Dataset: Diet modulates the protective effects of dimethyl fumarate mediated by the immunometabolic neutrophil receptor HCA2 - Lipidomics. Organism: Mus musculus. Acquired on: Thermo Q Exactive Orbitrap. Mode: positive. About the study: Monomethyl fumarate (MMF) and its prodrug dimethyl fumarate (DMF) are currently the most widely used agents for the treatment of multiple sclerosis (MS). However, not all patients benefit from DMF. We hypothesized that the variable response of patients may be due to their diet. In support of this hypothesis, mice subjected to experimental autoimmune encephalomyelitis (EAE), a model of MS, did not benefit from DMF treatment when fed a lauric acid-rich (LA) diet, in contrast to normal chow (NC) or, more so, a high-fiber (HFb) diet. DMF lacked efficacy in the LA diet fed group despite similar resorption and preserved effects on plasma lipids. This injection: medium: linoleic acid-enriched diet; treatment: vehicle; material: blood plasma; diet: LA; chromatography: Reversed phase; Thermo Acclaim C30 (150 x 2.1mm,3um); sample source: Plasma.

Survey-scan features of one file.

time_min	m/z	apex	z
13.28	1082.549	4.5e5	-
13.28	858.599	4.5e5	-
13.28	919.622	4.0e5	-
13.28	1046.720	4.0e5	-
13.34	798.637	1.1e7	1
13.34	570.548	1.0e7	1
13.34	1198.092	6.1e6	-
13.34	605.585	5.1e6	1
13.34	834.598	3.9e6	1
13.34	808.584	2.9e6	1
13.34	820.619	2.4e6	1
13.34	782.571	2.3e6	1
13.34	633.583	1.7e6	1
13.34	609.534	1.6e6	-
13.34	1534.179	1.5e6	1
13.34	1561.198	1.4e6	1
13.34	790.534	1.1e6	1
13.34	1582.176	8.1e5	-
13.34	780.554	7.5e5	1
13.34	1556.160	7.4e5	1
13.34	1579.141	7.0e5	-
13.34	890.663	6.3e5	-
13.34	626.514	6.1e5	-
13.34	1605.162	5.8e5	-
13.34	1397.134	5.5e5	-
13.34	773.590	4.6e5	-
13.34	1061.393	4.3e5	-
13.40	746.571	1.8e7	1
13.40	605.551	9.1e6	1
13.40	824.652	8.4e6	1
13.40	768.553	2.9e6	1
13.40	754.575	1.9e6	1
13.40	858.521	6.9e5	-
13.40	798.600	6.8e5	-
13.40	733.596	6.3e5	-
13.40	1456.140	5.3e5	-
13.40	902.587	4.2e5	-
13.44	776.618	3.2e6	1
13.44	1470.908	2.0e6	1
13.44	641.512	1.8e6	1
